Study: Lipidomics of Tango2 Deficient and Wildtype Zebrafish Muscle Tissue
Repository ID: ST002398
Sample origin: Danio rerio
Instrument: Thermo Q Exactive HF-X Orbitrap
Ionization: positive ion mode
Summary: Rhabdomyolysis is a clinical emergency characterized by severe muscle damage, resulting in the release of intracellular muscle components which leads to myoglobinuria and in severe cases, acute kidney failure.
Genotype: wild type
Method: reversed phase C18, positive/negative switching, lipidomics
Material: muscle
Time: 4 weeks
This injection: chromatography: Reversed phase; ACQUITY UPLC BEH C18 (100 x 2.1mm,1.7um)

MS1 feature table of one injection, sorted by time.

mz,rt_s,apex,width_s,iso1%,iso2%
897.8473,995,4.8e6,8,60,-
463.8433,995,1.7e6,115,-,-
1062.9449,998,4.1e6,10,82,-
717.6760,999,2.0e6,14,54,-
505.8545,999,1.6e6,114,-,-
691.6604,1000,2.8e6,11,45,-
1036.9286,1003,6.0e6,7,63,-
979.8665,1003,3.1e6,14,73,32
565.9120,1003,2.4e6,131,-,-
605.5871,1003,2.0e6,10,-,-
974.9129,1004,2.3e7,15,68,29
675.6297,1004,1.1e7,12,49,-
953.8526,1006,8.8e6,11,72,24
1000.9292,1006,8.2e6,15,75,-
1004.9198,1006,2.9e6,11,65,-
703.6604,1006,2.1e6,12,39,-
969.8265,1007,4.3e6,10,62,21
649.6140,1009,2.8e7,10,46,11
927.8368,1010,1.1e7,7,65,24
622.5862,1010,8.4e6,10,-,-
677.6444,1010,4.9e6,14,46,-
943.8102,1010,4.1e6,7,69,30
978.9046,1010,3.5e6,8,50,-
1026.9440,1010,2.0e6,21,66,-
1110.1888,1010,1.9e6,8,93,-
1065.9623,1010,1.6e6,23,-,-
912.8669,1010,1.6e6,8,-,-
1076.9608,1011,1.4e6,8,77,51
715.6610,1016,5.5e6,11,49,-
1040.9603,1016,3.4e6,22,72,31
988.9283,1017,2.9e7,13,73,27
993.8816,1017,4.3e6,11,63,28
1050.9449,1017,2.1e6,8,81,49
1009.8570,1017,1.9e6,11,72,-
1044.9520,1017,1.6e6,10,63,-
1014.9445,1018,1.0e7,15,71,35
689.6451,1020,1.7e7,10,48,-
717.6753,1020,2.5e6,11,55,-
661.6139,1021,1.2e7,10,45,-
967.8694,1021,9.3e6,10,66,23
1018.9368,1021,2.8e6,10,71,-
917.8547,1023,3.4e7,11,67,24
1219.1536,1023,3.3e7,11,88,40
1224.1088,1023,3.6e6,11,95,41
1066.9747,1023,1.9e6,20,70,-
1240.0827,1023,1.8e6,11,89,40
663.6293,1024,2.3e7,8,46,9
635.5983,1024,1.2e7,10,47,12
691.6578,1024,3.3e6,17,49,-
903.8219,1024,3.0e6,31,-,-
992.9220,1024,2.3e6,8,51,-
941.8525,1025,6.8e6,8,69,25
957.8256,1025,2.7e6,8,65,-
1078.9967,1027,5.0e6,7,72,28
805.7291,1027,3.5e6,7,65,-
833.7612,1027,2.0e6,7,-,-
1195.1261,1030,2.9e6,8,88,45
509.8488,1030,2.5e6,140,-,-
569.9064,1030,1.7e6,116,-,-
1002.9444,1032,4.8e6,20,80,35
981.8850,1035,2.4e6,10,57,-
1028.9608,1035,2.3e6,16,76,39
976.9285,1037,1.2e7,14,67,27
677.6452,1040,4.6e6,17,46,-
950.9128,1041,1.3e7,16,63,23
955.8678,1041,2.2e6,16,84,28
760.5864,1042,1.6e7,6,45,14
806.5711,1042,9.5e6,6,53,-
758.5707,1042,7.2e6,6,47,-
782.5704,1042,6.3e6,6,48,-
780.5551,1042,5.6e6,7,-,-
784.5861,1042,5.2e6,6,46,-
788.6164,1042,5.0e6,6,47,-
786.6014,1042,4.9e6,6,40,-
808.5851,1042,4.6e6,6,-,-
894.7561,1042,4.4e6,6,65,-
734.5705,1042,4.3e6,6,-,-
834.6017,1042,4.0e6,7,-,-
756.5554,1042,4.0e6,7,-,-
832.5863,1042,3.1e6,9,-,-
774.6016,1042,2.7e6,7,-,-
922.7881,1042,2.4e6,6,53,-
892.7406,1042,2.0e6,7,-,-
920.7708,1042,1.9e6,6,61,-
903.7416,1042,1.8e6,32,-,-
792.5550,1042,1.7e6,10,-,-
878.7342,1042,1.5e6,10,-,-
1093.0047,1044,1.4e6,15,74,-
1016.9601,1050,3.8e6,13,65,28
990.9438,1054,2.8e6,19,67,25
723.6026,1057,1.7e6,34,46,-
758.5698,1089,2.5e7,16,45,-
806.5699,1089,2.5e7,17,49,-
784.5851,1089,1.6e7,16,46,-
782.5694,1089,1.6e7,17,46,-
734.5698,1089,1.6e7,18,46,11
786.6007,1089,1.4e7,17,43,-
808.5838,1089,1.2e7,16,44,-
756.5542,1089,1.1e7,16,41,-
780.5542,1089,1.0e7,17,52,-
788.6161,1089,9.4e6,20,47,14
834.6009,1089,9.1e6,17,48,25
774.6009,1089,7.9e6,18,48,13
832.5854,1089,7.3e6,17,58,-
732.5542,1089,5.7e6,16,51,-
820.5851,1089,5.3e6,16,51,27
746.5701,1089,5.0e6,17,47,-
772.5853,1089,4.6e6,17,49,-
810.5998,1089,4.6e6,17,46,-
720.5541,1089,3.8e6,16,37,13
748.5848,1089,3.7e6,16,42,-
792.5538,1089,3.7e6,16,44,-
830.5699,1089,3.4e6,17,49,-
804.5538,1089,2.6e6,17,59,-
770.5696,1089,2.3e6,16,52,-
753.6137,1089,2.3e6,16,41,-
637.3057,1089,2.3e6,17,38,-
794.5680,1089,2.2e6,17,43,-
778.5382,1089,2.1e6,17,52,-
754.5386,1089,2.1e6,17,46,-
744.5538,1089,2.0e6,14,40,-
703.5752,1089,1.9e6,14,35,-
706.5386,1089,1.9e6,13,39,-
768.5533,1089,1.8e6,16,47,-
651.5349,1089,1.7e6,18,50,-
790.5752,1089,1.7e6,16,55,-
828.5533,1089,1.4e6,16,50,-
